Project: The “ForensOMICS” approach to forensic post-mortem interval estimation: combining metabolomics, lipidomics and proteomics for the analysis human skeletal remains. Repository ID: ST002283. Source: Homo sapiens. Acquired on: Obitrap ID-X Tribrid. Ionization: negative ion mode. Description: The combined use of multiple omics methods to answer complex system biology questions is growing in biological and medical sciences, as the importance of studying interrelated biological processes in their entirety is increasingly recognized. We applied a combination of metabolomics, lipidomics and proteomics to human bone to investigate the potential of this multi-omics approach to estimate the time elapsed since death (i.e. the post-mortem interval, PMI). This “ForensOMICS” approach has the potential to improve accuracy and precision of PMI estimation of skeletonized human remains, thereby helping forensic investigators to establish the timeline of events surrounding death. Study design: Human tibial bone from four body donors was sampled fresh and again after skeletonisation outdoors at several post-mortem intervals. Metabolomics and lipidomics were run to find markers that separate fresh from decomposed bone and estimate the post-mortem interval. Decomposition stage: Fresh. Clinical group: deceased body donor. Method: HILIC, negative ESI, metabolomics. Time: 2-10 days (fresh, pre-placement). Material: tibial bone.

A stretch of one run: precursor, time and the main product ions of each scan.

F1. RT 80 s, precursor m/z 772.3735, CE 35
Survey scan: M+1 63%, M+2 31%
158.975=1.00 100.933=0.73 462.285=0.62 351.202=0.49 283.750=0.42 111.942=0.32 128.967=0.31 128.864=0.29

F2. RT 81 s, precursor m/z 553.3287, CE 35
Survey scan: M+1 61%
158.975=1.00 115.920=0.67 383.166=0.60 250.885=0.56 346.242=0.55 445.713=0.53 456.788=0.53 100.933=0.53
218.119=0.50 278.904=0.46

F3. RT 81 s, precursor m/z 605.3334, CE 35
100.933=1.00 158.975=0.98 115.920=0.38 83.924=0.22 320.742=0.22 192.129=0.21 195.027=0.21 81.945=0.21
545.680=0.21 340.781=0.19

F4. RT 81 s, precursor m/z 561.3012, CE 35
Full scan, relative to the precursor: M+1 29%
112.985=1.00 162.095=0.77 106.860=0.73 355.662=0.71 109.933=0.69 310.829=0.67 428.781=0.64 302.361=0.63
459.838=0.62

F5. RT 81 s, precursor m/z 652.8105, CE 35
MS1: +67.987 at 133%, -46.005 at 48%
516.296=1.00 301.208=0.96 374.259=0.89 308.073=0.87 258.937=0.85

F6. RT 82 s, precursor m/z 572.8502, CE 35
173.406=1.00 188.873=0.14 250.677=0.14 472.519=0.13 111.457=0.13 151.265=0.12 169.264=0.12 228.211=0.12
87.181=0.12 91.680=0.11

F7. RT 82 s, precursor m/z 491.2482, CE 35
100.933=1.00 158.975=0.95 115.920=0.68 445.352=0.18 433.362=0.12 480.263=0.11 84.077=0.10 391.382=0.10
268.853=0.10 463.100=0.09

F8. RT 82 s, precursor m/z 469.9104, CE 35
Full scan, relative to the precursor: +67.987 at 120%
129.975=1.00 89.102=0.50 305.080=0.43 407.048=0.40 356.371=0.39 72.041=0.37

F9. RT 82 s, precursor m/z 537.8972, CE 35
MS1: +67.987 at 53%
340.154=1.00 129.975=0.99 165.111=0.95 430.944=0.92 117.933=0.83

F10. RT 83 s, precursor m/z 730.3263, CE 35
158.975=1.00 100.934=0.81 115.920=0.62 462.287=0.60 684.434=0.51 594.384=0.50 112.854=0.37 140.001=0.36
549.229=0.32 406.308=0.31

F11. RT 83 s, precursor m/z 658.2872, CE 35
480.295=1.00 612.391=0.56 462.284=0.16 375.237=0.13 100.933=0.11 158.975=0.06 108.895=0.06 288.308=0.06
142.893=0.06 614.103=0.05

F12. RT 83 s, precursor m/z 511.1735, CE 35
333.072=1.00 102.956=0.69 315.062=0.69 465.169=0.64 260.882=0.44 306.916=0.36 222.154=0.32 472.956=0.30
238.931=0.29 265.895=0.27

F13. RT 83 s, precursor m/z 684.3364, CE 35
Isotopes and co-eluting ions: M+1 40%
112.985=1.00 453.929=0.40 564.526=0.36 149.108=0.34 97.098=0.30

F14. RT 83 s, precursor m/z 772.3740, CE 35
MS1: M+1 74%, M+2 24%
158.974=1.00 100.933=0.96 594.384=0.67 640.835=0.66 615.152=0.57 390.137=0.57 276.783=0.56 336.937=0.55
140.992=0.51 230.021=0.50

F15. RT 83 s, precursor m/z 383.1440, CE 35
173.407=1.00 84.008=0.24 253.068=0.13 108.273=0.12 228.482=0.12 68.955=0.11 206.536=0.11 155.266=0.10
78.785=0.10

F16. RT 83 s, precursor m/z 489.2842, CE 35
112.985=1.00 156.980=0.56 98.939=0.56 68.995=0.49 148.956=0.43 123.147=0.39 245.004=0.39 160.030=0.37

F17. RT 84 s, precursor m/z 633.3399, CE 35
481.056=1.00 470.382=0.95 146.915=0.89 324.371=0.87 302.268=0.85 146.893=0.82 344.978=0.82 191.147=0.78
105.045=0.77 237.735=0.75

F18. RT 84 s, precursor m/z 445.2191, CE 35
112.985=1.00 68.995=0.33 123.074=0.03 178.052=0.03 133.002=0.03 184.218=0.03 180.876=0.02

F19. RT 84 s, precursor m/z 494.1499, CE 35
448.144=1.00 316.048=0.66 474.571=0.47 371.156=0.45 246.091=0.44 105.054=0.42

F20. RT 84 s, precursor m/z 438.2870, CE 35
363.360=1.00 100.879=0.98 341.233=0.96 95.874=0.90 97.883=0.76

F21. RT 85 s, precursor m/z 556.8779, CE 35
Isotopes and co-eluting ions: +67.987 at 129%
284.931=1.00 148.956=0.98 228.737=0.58 309.220=0.56 206.024=0.52 303.012=0.48 76.013=0.48

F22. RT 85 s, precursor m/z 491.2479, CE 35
100.933=1.00 158.974=0.84 115.920=0.57 331.267=0.15 445.351=0.08 319.019=0.08 154.136=0.08 394.155=0.07
377.151=0.07 330.267=0.07

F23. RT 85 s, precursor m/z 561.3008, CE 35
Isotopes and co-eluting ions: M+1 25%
267.952=1.00 488.460=0.98 112.985=0.93 206.954=0.85

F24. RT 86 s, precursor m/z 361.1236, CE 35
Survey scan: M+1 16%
61.988=1.00 68.028=0.08 68.998=0.07 249.099=0.07

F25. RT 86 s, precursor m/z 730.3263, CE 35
684.437=1.00 552.336=0.92 594.382=0.70 462.288=0.68 100.934=0.49 454.183=0.46 422.205=0.41 262.229=0.40
322.238=0.37 158.975=0.36

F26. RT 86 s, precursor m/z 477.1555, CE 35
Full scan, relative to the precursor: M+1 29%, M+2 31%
477.156=1.00 223.867=0.16 186.995=0.14 144.992=0.13 137.884=0.12

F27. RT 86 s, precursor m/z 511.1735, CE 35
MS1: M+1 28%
333.072=1.00 465.168=0.70 315.061=0.35 328.870=0.16 102.956=0.16 228.014=0.14 238.930=0.12 225.998=0.11
344.805=0.11 226.903=0.08

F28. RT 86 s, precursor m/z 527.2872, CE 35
391.232=1.00 254.915=0.57 481.282=0.36 186.928=0.35 322.902=0.28 155.884=0.18 112.985=0.14 127.099=0.13
391.085=0.13 342.151=0.12

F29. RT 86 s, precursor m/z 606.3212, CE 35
271.012=1.00 480.297=0.98 157.028=0.98 125.873=0.95 466.499=0.94 339.008=0.86

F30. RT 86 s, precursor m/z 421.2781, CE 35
89.024=1.00 357.281=0.30 148.956=0.11 375.271=0.07 82.000=0.06 111.967=0.05 146.982=0.05 379.022=0.05
159.880=0.05 198.943=0.05

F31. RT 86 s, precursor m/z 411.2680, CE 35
115.890=1.00 67.996=0.83 250.917=0.82 77.112=0.80 228.187=0.80 284.110=0.79 170.140=0.76 73.034=0.75
101.986=0.74 109.079=0.72

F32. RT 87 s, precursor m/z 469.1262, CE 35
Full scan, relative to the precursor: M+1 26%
333.072=1.00 423.121=0.87 315.061=0.29 112.985=0.24 195.957=0.16 351.726=0.16 334.963=0.16 258.307=0.16
241.284=0.15

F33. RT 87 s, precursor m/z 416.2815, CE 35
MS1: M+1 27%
84.008=1.00 352.388=0.24 256.250=0.23 222.273=0.22 115.059=0.22 247.114=0.22 144.161=0.21

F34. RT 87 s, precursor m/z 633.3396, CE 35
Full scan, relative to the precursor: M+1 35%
396.132=1.00 466.776=0.86 330.029=0.86 459.874=0.84 264.257=0.84 98.932=0.75

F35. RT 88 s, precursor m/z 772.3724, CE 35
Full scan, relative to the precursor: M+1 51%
594.380=1.00 462.285=0.71 726.476=0.48 158.975=0.42 298.100=0.39 337.835=0.37 589.325=0.34 100.933=0.34
216.179=0.34 282.726=0.32

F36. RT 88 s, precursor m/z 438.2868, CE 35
226.182=1.00 232.154=0.93 71.879=0.92 247.850=0.90 151.980=0.86 107.024=0.84

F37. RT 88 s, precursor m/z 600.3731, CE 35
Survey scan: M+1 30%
554.367=1.00 288.260=0.79 413.702=0.73 83.994=0.70 144.054=0.66 474.067=0.65

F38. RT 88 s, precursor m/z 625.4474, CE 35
236.104=1.00 221.153=0.60 447.157=0.38 315.061=0.36 293.174=0.35 329.970=0.24 220.147=0.23 110.976=0.23
163.207=0.23 157.968=0.22

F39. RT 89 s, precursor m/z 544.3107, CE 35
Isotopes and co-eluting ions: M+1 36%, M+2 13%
499.308=1.00 481.297=0.65 463.289=0.06 205.988=0.06 144.142=0.05 216.981=0.05 376.239=0.05 135.967=0.04
250.303=0.04 77.876=0.04

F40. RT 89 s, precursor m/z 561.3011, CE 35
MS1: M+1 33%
156.805=1.00 437.447=0.93 513.982=0.88 106.966=0.84 106.044=0.76 79.872=0.76

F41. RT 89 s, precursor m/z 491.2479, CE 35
100.933=1.00 158.974=0.91 115.920=0.53 445.351=0.20 331.266=0.08 101.111=0.07 141.073=0.07 154.066=0.07
137.852=0.06 304.838=0.06

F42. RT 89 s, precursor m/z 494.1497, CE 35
448.145=1.00 316.048=0.89 225.999=0.67 358.095=0.43 300.002=0.39 399.752=0.39 465.371=0.35 144.926=0.32
438.043=0.32 361.303=0.31

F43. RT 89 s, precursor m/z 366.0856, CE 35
366.087=1.00 222.081=0.65 322.096=0.54 236.998=0.41 148.938=0.38 197.887=0.37 106.045=0.34

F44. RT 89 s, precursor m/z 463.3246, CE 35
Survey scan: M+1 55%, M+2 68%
300.878=1.00 103.968=0.94 231.152=0.90 311.310=0.88

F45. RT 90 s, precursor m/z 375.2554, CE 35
102.956=1.00 223.276=0.48 212.948=0.47 106.899=0.46 216.187=0.43

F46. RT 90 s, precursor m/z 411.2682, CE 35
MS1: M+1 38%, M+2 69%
78.918=1.00 177.085=0.91 173.213=0.89 389.852=0.83 110.004=0.83 170.821=0.79

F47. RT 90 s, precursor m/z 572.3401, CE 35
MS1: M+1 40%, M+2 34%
526.336=1.00 480.296=0.75 154.982=0.24 102.044=0.24 275.789=0.24 117.008=0.24

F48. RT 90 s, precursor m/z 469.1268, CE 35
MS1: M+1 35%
333.072=1.00 423.123=0.37 315.060=0.30 204.012=0.23 121.020=0.21 248.989=0.21 109.034=0.20 319.082=0.20
143.886=0.20 156.966=0.20

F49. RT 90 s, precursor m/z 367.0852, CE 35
323.095=1.00 289.788=0.82 103.849=0.81 123.993=0.79 100.110=0.76 158.051=0.71

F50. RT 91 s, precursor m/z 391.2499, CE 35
173.411=1.00 147.314=0.91 173.401=0.81 147.304=0.57 147.322=0.47 147.332=0.46 147.296=0.45 147.350=0.32
147.242=0.28 184.597=0.26

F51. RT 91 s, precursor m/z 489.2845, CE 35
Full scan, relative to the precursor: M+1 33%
112.985=1.00 68.995=0.43 344.254=0.05 291.333=0.05 417.088=0.05 382.850=0.05 419.744=0.04 176.051=0.04

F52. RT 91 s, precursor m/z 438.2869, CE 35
415.160=1.00 199.093=0.88 163.010=0.86 413.057=0.86 387.428=0.85 67.054=0.85 103.021=0.76

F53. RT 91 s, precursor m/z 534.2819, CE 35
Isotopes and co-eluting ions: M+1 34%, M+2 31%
498.306=1.00 480.294=0.88 123.921=0.60 340.745=0.60

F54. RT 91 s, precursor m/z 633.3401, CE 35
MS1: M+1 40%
173.130=1.00 338.181=0.90 517.549=0.88 448.988=0.80 549.485=0.78 107.928=0.74

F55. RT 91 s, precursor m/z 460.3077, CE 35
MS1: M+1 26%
128.035=1.00 173.409=0.96 147.307=0.56 147.318=0.54 147.327=0.30 173.400=0.25 402.028=0.21 147.335=0.19
147.280=0.18 105.666=0.17

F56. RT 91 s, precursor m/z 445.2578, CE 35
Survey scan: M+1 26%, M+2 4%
112.985=1.00 68.995=0.38 173.408=0.02

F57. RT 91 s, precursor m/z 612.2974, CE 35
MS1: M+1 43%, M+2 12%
112.985=1.00 612.294=0.15 604.836=0.11 229.079=0.10 378.089=0.10 337.276=0.09 356.799=0.09 549.512=0.09
257.206=0.08 141.911=0.08

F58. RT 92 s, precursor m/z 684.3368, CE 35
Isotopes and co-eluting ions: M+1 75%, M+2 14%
112.985=1.00 532.646=0.12 287.276=0.12 401.313=0.12 260.152=0.10 188.902=0.10 282.099=0.10 101.946=0.10
182.896=0.10 254.258=0.09

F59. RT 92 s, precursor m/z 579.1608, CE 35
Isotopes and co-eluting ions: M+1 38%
112.985=1.00 368.169=0.19 208.909=0.17 508.248=0.15

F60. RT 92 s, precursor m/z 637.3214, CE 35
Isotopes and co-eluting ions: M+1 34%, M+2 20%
112.985=1.00 594.812=0.19 217.269=0.18 165.128=0.18 530.033=0.17 395.728=0.16 256.728=0.15
